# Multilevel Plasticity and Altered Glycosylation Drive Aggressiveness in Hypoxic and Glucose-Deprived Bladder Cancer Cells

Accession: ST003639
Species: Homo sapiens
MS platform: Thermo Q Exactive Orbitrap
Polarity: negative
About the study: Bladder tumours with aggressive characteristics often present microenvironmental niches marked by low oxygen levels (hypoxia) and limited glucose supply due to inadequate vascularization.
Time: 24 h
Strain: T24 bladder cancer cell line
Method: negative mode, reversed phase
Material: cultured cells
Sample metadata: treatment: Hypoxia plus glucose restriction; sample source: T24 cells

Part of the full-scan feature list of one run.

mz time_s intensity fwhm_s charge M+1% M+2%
550.353 518 7.9e4 22 - - -
177.903 518 7.5e4 38 - - -
168.002 518 5.1e4 69 - - -
163.897 519 1.2e5 38 - - -
243.197 519 1.0e5 11 - - -
315.041 519 5.8e4 11 - - -
165.894 519 4.3e4 21 - - -
802.564 520 5.0e5 154 1 51 -
719.538 520 2.3e5 135 1 41 -
617.275 520 9.0e4 11 - - -
749.518 520 8.9e4 150 - - -
283.229 520 4.6e4 68 - - -
722.502 522 8.8e4 78 - - -
184.993 522 6.5e4 158 - - -
131.988 522 5.3e4 58 - - -
805.583 523 4.3e5 147 - - -
831.598 523 1.3e5 121 - - -
791.566 523 6.7e4 130 - - -
752.537 523 5.3e4 109 - - -
833.522 523 5.2e4 101 - - -
210.984 523 4.9e4 139 - - -
257.177 523 4.3e4 9 - - -
224.856 524 5.3e4 55 - - -
222.856 524 5.1e4 58 - - -
132.991 526 5.1e5 192 - - -
166.993 526 2.1e5 167 - - -
742.542 526 1.3e5 115 - - -
344.105 526 9.4e4 5 - - -
132.995 526 7.4e4 83 - - -
149.009 527 5.9e5 5 - - -
329.129 527 5.5e5 5 1 13 -
144.923 527 4.9e5 43 - - -
129.991 527 4.6e5 103 1 8 -
750.531 527 3.3e5 154 1 45 -
423.076 527 2.5e5 5 - - -
387.099 527 2.5e5 5 - - -
830.595 527 2.3e5 138 - - -
267.159 527 2.2e5 5 - - -
433.104 527 1.9e5 5 - - -
313.152 527 1.5e5 5 - - -
346.119 527 1.4e5 5 - - -
790.564 527 1.4e5 125 - - -
205.160 527 1.3e5 7 - - -
425.072 527 1.1e5 5 - - -
284.149 527 1.1e5 5 - - -
100.933 527 9.8e4 49 - - -
397.117 527 8.7e4 5 - - -
318.070 527 8.4e4 5 - - -
134.047 527 7.8e4 201 - - -
623.382 527 6.5e4 5 - - -
145.923 527 6.2e4 30 - - -
104.953 527 5.0e4 111 - - -
852.580 527 4.7e4 97 - - -
748.516 528 2.3e5 150 - - -
774.532 528 1.8e5 154 - - -
885.553 528 9.0e4 158 1 51 -
257.213 528 7.3e4 8 - - -
147.962 528 6.6e4 126 - - -
736.526 528 5.3e4 107 - - -
790.600 528 4.5e4 77 - - -
347.173 530 3.6e5 5 - - -
261.150 530 1.1e5 8 - - -
103.972 530 7.5e4 90 - - -
261.187 530 7.4e4 20 - - -
723.504 530 4.4e4 30 - - -
530.327 531 2.9e5 7 1 28 -
182.980 531 1.0e5 128 - - -
211.947 531 9.6e4 50 - - -
158.027 531 9.6e4 57 - - -
112.981 531 6.5e4 63 - - -
248.961 531 5.2e4 49 - - -
155.021 532 6.9e4 179 - - -
183.992 534 4.2e5 184 - - -
213.996 534 1.1e5 35 - - -
182.930 534 8.4e4 54 - - -
181.937 534 4.8e4 77 - - -
344.958 534 4.5e4 139 - - -
181.989 535 2.5e5 52 - - -
295.229 535 1.6e5 16 - - -
618.380 535 1.0e5 5 - - -
101.980 535 8.0e4 62 - - -
568.364 535 6.7e4 5 - - -
829.582 535 5.2e4 109 - - -
229.970 536 2.1e5 47 - - -
775.535 536 9.5e4 133 - - -
816.582 536 5.7e4 107 - - -
291.161 536 5.4e4 51 - - -
299.260 538 2.9e5 8 1 19 -
130.050 539 5.2e4 86 - - -
119.925 539 4.4e4 52 - - -
264.161 540 1.0e5 26 - - -
282.063 540 9.8e4 42 - - -
250.056 542 3.1e5 54 - - -
569.275 542 9.2e4 16 - - -
118.917 543 4.7e5 61 - - -
556.343 543 2.4e5 7 - - -
249.150 543 1.8e5 5 - - -
263.166 545 6.1e5 7 1 15 -
506.327 545 4.8e5 7 1 29 -
109.051 545 4.4e5 144 - - -
258.151 545 1.6e5 7 - - -
121.943 545 1.3e5 132 - - -
243.900 549 2.3e5 62 - - -
136.062 549 2.0e5 139 - - -
644.396 549 1.1e5 5 - - -
245.895 549 9.6e4 50 - - -
216.881 549 8.8e4 45 - - -
263.203 549 8.2e4 8 - - -
174.002 550 3.7e5 54 - - -
594.380 550 1.8e5 7 1 30 -
171.947 550 1.6e5 58 - - -
112.998 550 7.6e4 124 - - -
190.843 550 6.8e4 27 - - -
192.840 550 5.4e4 51 - - -
218.877 550 4.8e4 51 - - -
297.244 553 2.8e5 22 1 19 -
213.186 553 2.5e5 8 - - -
585.354 553 2.4e5 7 1 24 -
558.335 553 1.1e5 8 - - -
225.186 553 1.0e5 14 - - -
333.221 553 6.1e4 14 - - -
112.980 553 5.6e4 16 - - -
146.982 553 4.9e4 41 - - -
243.969 553 4.3e4 39 - - -
176.874 555 5.8e4 41 - - -
182.985 557 2.4e5 23 - - -
228.990 557 4.4e4 29 - - -
171.831 558 6.1e5 60 - - -
257.820 558 6.0e5 24 - - -
255.823 558 5.7e5 26 - - -
119.946 558 3.5e5 144 - - -
239.060 558 3.2e5 8 - - -
182.068 558 2.4e5 137 - - -
259.817 558 2.0e5 24 - - -
223.029 558 1.6e5 8 - - -
173.829 558 1.5e5 64 - - -
182.922 558 1.0e5 87 - - -
157.011 558 9.1e4 99 - - -
112.991 558 6.9e4 19 - - -
313.080 558 6.7e4 103 - - -
219.846 558 6.1e4 18 - - -
112.980 558 5.4e4 18 - - -
297.048 558 5.4e4 8 - - -
117.018 558 5.2e4 133 - - -
109.040 558 4.7e4 106 - - -
92.024 558 4.6e4 83 - - -
146.971 558 4.5e4 35 - - -
253.828 558 4.2e4 22 - - -
358.974 559 9.3e4 267 - - -
257.213 559 7.4e4 10 - - -
213.880 559 6.3e4 29 - - -
356.977 559 5.9e4 124 - - -
360.971 559 5.5e4 94 - - -
222.830 559 4.9e4 30 - - -
146.973 559 4.8e4 54 - - -
201.032 561 6.1e4 22 - - -
883.538 561 5.3e4 116 - - -
211.134 561 4.9e4 26 - - -
270.216 562 4.3e4 5 - - -
256.823 562 4.2e4 22 - - -
201.906 564 7.6e4 80 - - -
765.505 564 5.3e4 84 - - -
153.868 565 5.4e5 48 - - -
745.553 565 3.0e5 73 1 45 -
201.802 565 2.3e5 30 - - -
196.811 565 4.6e4 27 - - -
164.071 565 4.6e4 92 - - -
735.523 565 4.2e4 66 - - -
182.974 566 9.5e4 34 - - -
392.935 566 6.6e4 57 - - -
377.274 566 6.3e4 139 - - -
183.000 566 5.7e4 27 - - -
394.932 566 5.6e4 53 - - -
146.955 566 4.9e4 34 - - -
271.229 568 2.9e5 7 - - -
594.380 568 1.2e5 10 1 39 -
193.816 568 1.1e5 30 - - -
128.035 568 5.0e4 116 - - -
155.865 569 3.6e5 43 - - -
762.542 569 7.1e4 61 1 46 -
154.868 569 6.9e4 43 - - -
198.808 569 5.2e4 26 - - -
466.332 572 1.2e5 8 - - -
532.343 573 6.9e4 7 - - -
157.862 573 5.9e4 53 - - -
529.282 574 3.4e5 4 - - -
550.319 574 1.5e5 5 - - -
275.166 574 1.1e5 16 - - -
224.827 574 5.1e4 31 - - -
408.948 576 5.9e4 52 - - -
156.865 576 5.3e4 52 - - -
406.951 577 8.5e4 30 - - -
112.980 577 5.3e4 15 - - -
172.842 577 4.4e4 45 - - -
464.316 580 2.1e5 8 1 24 -
182.982 580 8.7e4 29 - - -
374.987 580 5.2e4 111 - - -
146.960 580 5.1e4 12 - - -
370.992 581 4.6e4 120 - - -
187.013 583 5.0e5 136 - - -
112.980 583 5.3e4 37 - - -
133.013 584 4.4e4 66 - - -
372.989 587 7.6e4 157 - - -
299.260 587 5.2e4 7 - - -
239.202 588 1.0e5 8 - - -
513.339 588 7.3e4 5 - - -
256.237 588 5.1e4 136 - - -
228.990 588 4.3e4 26 - - -
549.315 589 2.8e5 8 1 34 40
559.344 589 1.1e5 7 1 31 -
277.218 591 2.5e5 8 - - -
552.369 591 1.1e5 12 - - -
404.953 591 4.2e4 49 - - -
277.182 592 2.0e5 14 1 19 -
140.985 592 1.9e5 28 - - -
125.899 592 4.9e4 56 - - -
554.385 592 4.8e4 15 - - -
144.902 592 4.6e4 57 - - -
626.350 593 2.9e5 4 - - -
599.331 593 1.4e5 4 - - -
118.899 593 5.0e4 64 - - -
800.548 593 4.3e4 94 - - -
284.268 593 4.3e4 131 - - -
507.123 596 4.7e5 4 - - -
166.040 596 3.2e5 4 - - -
224.028 596 3.1e5 4 - - -
149.009 596 2.6e5 5 - - -
225.025 596 2.4e5 4 - - -
167.037 596 2.1e5 4 - - -
497.094 596 2.1e5 4 - - -
182.985 596 2.0e5 9 - - -
499.091 596 1.2e5 4 - - -
182.982 596 9.3e4 11 - - -
136.898 596 5.2e4 28 - - -
182.924 596 4.8e4 14 - - -
112.954 596 4.4e4 22 - - -
125.899 597 4.6e4 5 - - -
295.190 599 2.3e5 8 - - -
312.180 599 1.8e5 7 - - -
323.191 599 9.2e4 5 - - -
602.350 604 5.8e5 5 1 31 -
128.996 604 2.0e5 142 - - -
183.003 604 8.1e4 36 - - -
182.977 604 7.6e4 27 - - -
575.331 606 2.1e5 5 - - -
577.327 606 7.9e4 5 - - -
283.244 607 3.2e5 4 - - -
363.211 607 2.8e5 4 - - -
412.212 607 1.8e5 4 - - -
395.222 607 1.7e5 5 - - -
230.140 607 1.7e5 114 - - -
511.230 607 1.2e5 4 - - -
125.899 607 6.6e4 8 - - -
172.002 608 5.3e4 83 - - -
134.887 611 5.5e4 20 - - -
160.935 612 1.9e5 70 - - -
338.196 612 1.4e5 5 - - -
321.206 612 1.4e5 7 - - -
150.067 612 1.3e5 178 - - -
299.224 612 5.9e4 16 - - -
437.214 612 5.8e4 8 - - -
125.899 612 5.3e4 8 - - -
159.939 612 4.8e4 77 - - -
297.244 614 1.9e5 13 1 24 -
375.276 615 4.1e5 5 - - -
366.986 615 1.1e5 93 - - -
182.981 615 9.4e4 35 - - -
412.308 616 1.4e5 7 - - -
671.270 618 2.3e5 4 - - -
339.210 618 1.8e5 4 - - -
388.212 618 1.7e5 4 - - -
487.231 618 1.5e5 4 - - -
371.221 618 1.1e5 4 - - -
134.888 618 9.1e4 46 - - -
590.350 619 1.6e5 7 1 32 -
136.899 619 8.6e4 9 - - -
134.898 619 7.7e4 43 - - -
628.366 622 2.5e5 5 1 40 -
257.998 623 3.5e5 52 - - -
182.982 623 8.0e4 13 - - -
248.016 624 6.8e4 124 - - -
674.131 624 5.3e4 9 - - -
285.009 624 5.2e4 96 - - -
225.036 626 2.4e5 51 - - -
307.995 626 7.6e4 51 - - -
401.292 627 2.2e5 5 - - -
299.198 627 1.1e5 59 - - -
218.104 627 6.2e4 97 - - -
161.058 627 6.2e4 100 - - -
139.006 629 4.4e5 16 - - -
443.278 629 7.3e4 122 - - -
241.218 630 4.8e5 7 1 16 -
533.910 630 4.7e4 28 - - -
348.975 630 4.6e4 100 - - -
499.949 630 4.5e4 35 - - -
106.040 631 1.1e5 7 - - -
255.010 631 7.1e4 56 - - -
294.983 631 5.6e4 172 - - -
268.006 631 5.2e4 40 - - -
94.004 633 6.1e5 26 - - -
347.013 633 6.1e4 9 - - -
199.014 633 5.9e4 137 - - -
197.004 634 1.6e5 47 - - -
273.021 634 1.4e5 42 - - -
535.907 635 4.2e4 28 - - -
299.260 637 5.1e4 5 - - -
362.195 638 5.5e4 48 - - -
112.977 639 1.0e5 31 - - -
146.004 639 6.6e4 17 - - -
267.234 641 3.1e5 7 1 23 -
305.250 643 5.6e5 5 - - -
734.538 643 1.3e5 9 1 52 36
248.969 643 7.6e4 8 - - -
134.937 643 6.0e4 8 - - -
744.566 643 4.7e4 8 - - -
146.971 643 4.2e4 5 - - -
761.556 645 4.0e5 8 1 40 12
125.899 645 9.9e4 21 - - -
136.996 645 9.3e4 335 - - -
178.815 645 5.4e4 58 - - -
146.971 647 4.4e4 17 - - -
395.391 649 7.8e4 23 - - -
579.343 650 4.4e5 5 1 39 -
587.376 650 1.1e5 5 - - -
301.095 650 4.6e4 7 - - -
134.035 650 4.2e4 148 - - -
313.080 651 4.1e5 5 - - -
223.029 651 2.7e5 8 - - -
146.000 651 1.5e5 9 - - -
112.990 651 8.6e4 33 - - -
144.902 651 4.4e4 13 - - -
571.114 653 1.7e5 5 - - -
165.041 653 1.3e5 7 - - -
350.127 653 9.1e4 9 - - -
221.801 653 4.2e4 25 - - -
242.177 654 2.1e5 7 - - -
378.986 654 5.1e4 25 - - -
305.250 655 3.8e5 5 - - -
112.988 655 1.2e5 63 - - -
142.923 657 5.7e5 25 - - -
191.989 657 1.7e5 307 - - -
112.980 657 9.8e4 51 - - -
118.022 657 5.9e4 20 - - -
118.932 657 5.6e4 36 - - -
331.265 659 3.4e5 7 - - -
146.057 659 8.7e4 22 - - -
262.010 659 8.0e4 83 - - -
146.015 659 7.6e4 31 - - -
198.851 659 4.3e4 50 - - -
227.974 661 2.2e5 76 - - -
243.900 661 1.9e5 58 - - -
132.031 661 1.5e5 329 - - -
112.989 661 1.3e5 85 - - -
196.853 661 1.3e5 49 - - -
98.615 661 1.0e5 11 - - -
146.971 661 7.2e4 24 - - -
124.983 661 6.8e4 63 - - -
159.978 661 6.6e4 42 - - -
98.613 661 5.6e4 11 - - -
141.929 661 5.4e4 7 - - -
160.973 661 5.3e4 60 - - -
98.727 661 4.3e4 7 - - -
225.008 661 4.2e4 40 - - -
162.913 662 2.7e5 55 - - -
235.989 662 2.6e5 65 - - -
301.239 662 1.8e5 7 - - -
138.889 662 1.4e5 44 - - -
340.212 662 1.4e5 7 - - -
194.856 662 1.2e5 62 - - -
351.222 662 1.1e5 5 - - -
134.903 662 8.8e4 14 - - -
163.911 662 5.9e4 46 - - -
146.918 662 5.2e4 59 - - -
93.020 662 5.1e4 58 - - -
146.976 662 4.6e4 17 - - -
151.026 663 2.0e5 410 - - -
408.223 663 1.2e5 5 - - -
134.890 663 9.5e4 16 - - -
134.852 663 9.4e4 30 - - -
598.519 663 7.7e4 24 - - -
147.962 664 6.6e4 109 - - -
141.929 664 4.6e4 5 - - -
218.965 666 6.3e5 86 - - -
777.551 666 5.1e4 20 - - -
207.988 666 5.1e4 17 - - -
280.984 666 5.1e4 7 - - -
160.868 666 4.9e4 41 - - -
152.986 666 4.5e4 36 - - -
112.980 668 1.2e5 25 - - -
308.159 668 4.7e4 44 - - -
245.980 668 4.6e4 9 - - -
248.969 670 1.3e5 22 - - -
125.899 670 1.2e5 24 - - -
146.959 670 6.6e4 66 - - -
327.255 671 1.9e5 7 - - -
317.226 671 1.7e5 7 - - -
134.889 671 9.6e4 35 - - -
128.996 671 6.9e4 9 - - -
323.154 671 6.3e4 29 - - -
203.819 671 5.6e4 65 - - -
